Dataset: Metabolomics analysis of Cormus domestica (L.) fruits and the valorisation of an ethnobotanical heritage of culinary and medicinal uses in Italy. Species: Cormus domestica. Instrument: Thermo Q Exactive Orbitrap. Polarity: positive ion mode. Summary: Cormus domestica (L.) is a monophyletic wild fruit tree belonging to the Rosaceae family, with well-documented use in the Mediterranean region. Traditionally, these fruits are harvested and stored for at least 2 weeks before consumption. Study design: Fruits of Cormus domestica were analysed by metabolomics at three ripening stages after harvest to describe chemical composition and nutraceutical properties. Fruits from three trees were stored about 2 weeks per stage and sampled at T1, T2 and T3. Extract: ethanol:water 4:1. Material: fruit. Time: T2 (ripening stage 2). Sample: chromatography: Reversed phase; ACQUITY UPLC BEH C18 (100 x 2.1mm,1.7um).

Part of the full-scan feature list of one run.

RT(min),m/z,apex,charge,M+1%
10.65,340.216,8.5e6,1,18
10.65,511.519,4.7e6,1,42
10.65,405.333,4.3e6,1,25
10.65,294.219,3.3e6,1,32
10.65,368.425,2.6e6,1,26
10.65,449.360,2.5e6,1,25
10.65,346.232,2.1e6,-,-
10.65,372.242,1.7e6,-,-
10.65,396.208,1.3e6,-,-
10.66,301.321,3.4e6,1,18
10.66,244.901,1.1e6,-,-
10.66,287.305,1.1e6,-,-
10.66,295.263,1.3e6,-,-
10.67,401.266,4.8e6,1,28
10.67,313.273,1.3e6,-,-
10.67,379.284,1.8e6,-,-
10.67,457.367,1.2e6,1,35
10.67,376.318,1.1e6,-,-
10.68,152.947,1.8e6,-,-
10.68,177.164,1.1e6,-,-
10.68,325.271,5.1e6,1,20
10.68,445.365,2.7e6,1,34
10.69,545.401,3.7e6,-,-
10.69,162.991,1.1e6,-,-
10.69,413.323,9.6e6,1,22
10.69,353.266,5.0e6,1,21
10.69,220.934,2.7e6,-,-
10.69,458.353,2.4e6,-,-
10.69,184.973,1.6e6,-,-
10.70,408.368,2.2e6,1,26
10.70,452.394,2.2e6,1,31
10.70,540.446,2.2e6,1,27
10.70,496.420,1.8e6,1,39
10.70,364.342,1.4e6,-,-
10.70,584.472,1.3e6,-,-
10.71,457.349,8.7e6,-,-
10.71,268.263,7.0e6,1,17
10.71,290.245,5.4e6,-,-
10.71,589.427,2.7e6,-,-
10.71,546.404,1.5e6,-,-
10.71,501.375,5.5e6,1,28
10.71,341.353,4.4e6,-,-
10.71,350.253,3.8e6,-,-
10.72,390.197,9.2e6,-,-
10.72,392.194,5.3e6,1,35
10.72,70.568,4.3e6,-,-
10.72,382.203,4.2e6,-,-
10.72,382.279,3.1e6,1,39
10.72,149.023,1.7e6,-,-
10.72,314.305,1.3e6,-,-
10.72,484.324,1.3e6,-,-
10.72,418.241,1.2e6,-,-
10.72,338.199,1.1e6,-,-
10.72,76.315,1.1e6,-,-
10.72,441.888,6.9e6,2,72
10.72,647.502,4.9e6,1,39
10.72,76.064,4.5e6,-,-
10.72,434.218,3.5e6,1,26
10.72,582.523,3.2e6,2,72
10.72,723.159,2.5e6,2,94
10.72,73.239,2.3e6,-,-
10.72,671.468,1.8e6,1,51
10.72,226.216,1.8e6,-,-
10.72,631.525,1.8e6,-,-
10.72,212.201,1.6e6,-,-
10.72,198.185,1.5e6,-,-
10.72,574.535,1.5e6,-,-
10.72,135.117,1.4e6,-,-
10.72,170.154,1.1e6,-,-
10.73,301.252,5.3e6,2,61
10.73,247.242,4.9e6,-,-
10.73,361.235,4.4e6,1,29
10.73,384.204,2.2e6,-,-
10.73,458.185,1.2e6,-,-
10.73,663.475,1.0e6,-,-
10.74,313.320,7.6e6,1,19
10.74,440.235,4.1e6,1,23
10.74,356.279,4.1e6,1,27
10.74,249.185,2.8e6,-,-
10.74,391.201,2.6e6,-,-
10.74,502.206,2.0e6,-,-
10.74,325.321,2.0e6,-,-
10.74,800.614,1.9e6,1,60
10.74,381.207,1.7e6,-,-
10.74,248.245,1.6e6,-,-
10.74,437.341,1.4e6,-,-
10.74,342.355,1.2e6,-,-
10.74,677.479,1.2e6,-,-
10.74,590.431,1.0e6,-,-
10.74,519.344,5.7e6,1,32
10.74,633.453,2.2e6,-,-
10.74,383.204,2.0e6,-,-
10.74,280.263,1.2e6,-,-
10.75,447.344,2.4e6,1,31
10.75,347.255,1.7e6,-,-
10.76,421.253,1.1e6,-,-
10.76,379.281,4.9e6,1,22
10.76,415.236,1.2e6,-,-
10.77,573.532,2.2e6,-,-
10.77,354.231,1.1e6,-,-
